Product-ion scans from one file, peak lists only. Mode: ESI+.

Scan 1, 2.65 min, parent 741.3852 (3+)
strong: m/z 167.0569; 169.0966; 208.1087; 250.1192; 299.0634; 301.0386; 359.0253; 1184.6152

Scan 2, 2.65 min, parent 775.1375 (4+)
strong: m/z 213.1588; 226.1193; 241.0797; 242.0843; 259.0930; 301.0386; 312.1178; 313.1205; 442.1566; 731.3555; 756.3085; 903.4587; 1604.6459; 2081.3518; 2828.4465
weak: m/z 284.1241; 304.3344; 308.6311; 336.4644; 499.5869; 603.3126; 770.4132; 1008.4419

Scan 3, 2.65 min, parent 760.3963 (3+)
strong: m/z 183.1488; 198.1246; 211.1444; 226.1190; 295.1384; 299.0615; 301.0498; 313.1502; 358.1947
weak: m/z 157.0971; 167.0824; 169.0966; 171.1114; 172.1081; 180.1140; 185.0935; 216.0987; 216.1328; 224.1034; 239.1514; 240.1350; 242.1126; 257.1607; 258.1598; 261.1466; 300.0597; 345.1906; 361.0273; 380.1901; 441.2497; 510.2680; 603.2807; 621.2992; 627.3445; 675.3427; 984.5358

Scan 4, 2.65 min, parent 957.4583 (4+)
strong: m/z 295.0949; 301.0330; 1200.9330; 1208.5190; 1219.9193
weak: m/z 460.2924; 460.3878; 834.6851

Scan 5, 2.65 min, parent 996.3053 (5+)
strong: m/z 387.2012; 436.7669; 2032.4855; 3158.5371

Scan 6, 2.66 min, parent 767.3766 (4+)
strong: m/z 261.1280
weak: m/z 226.1193; 262.4426; 301.0442; 395.0141; 428.0416; 464.0040; 753.3698; 753.8807; 767.3692; 1069.9395

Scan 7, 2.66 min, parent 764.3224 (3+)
strong: m/z 169.0966; 171.0754; 185.0908; 193.0971; 194.4348; 212.1036; 213.0852; 226.1193; 233.1296; 283.1447; 301.0386; 522.8448; 524.7366; 629.3566

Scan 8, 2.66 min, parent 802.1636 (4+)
strong: m/z 225.9880; 226.1193; 240.1351; 258.8290; 301.0442; 348.0727; 437.0806; 455.0997; 727.3591; 1389.5631; 1822.3173; 1876.2646

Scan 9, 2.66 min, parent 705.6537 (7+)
strong: m/z 682.3107; 909.2585; 1232.4565; 2209.7302; 2295.5615; 2541.5972

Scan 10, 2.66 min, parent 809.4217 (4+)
strong: m/z 301.0386; 303.1353
weak: m/z 226.1559; 227.1044; 240.1391; 250.0938; 298.1385; 330.1287; 334.0264; 354.1749; 428.0321; 445.8324; 461.0885; 462.0892; 809.4124; 1064.9974; 1072.1219; 1188.5205; 1814.6586

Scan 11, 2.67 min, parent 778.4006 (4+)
strong: m/z 226.1193; 250.6211; 257.0590; 273.8026; 301.0386; 352.8264; 582.9102; 957.4184; 1874.0853

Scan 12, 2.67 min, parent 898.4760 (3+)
strong: m/z 226.1193; 235.1178; 301.0162; 301.0498; 309.2256; 310.9137; 854.9810

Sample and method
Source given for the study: Rattus norvegicus
Mass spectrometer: Thermo Q Exactive HF-X Orbitrap
Sample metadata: method: positive ion mode, reversed phase HSS T3; chromatography: Reversed phase; ACQUITY UPLC HSS T3 (100 x 2.1mm,1.8um); material: Rat H9C2 cell line
Project: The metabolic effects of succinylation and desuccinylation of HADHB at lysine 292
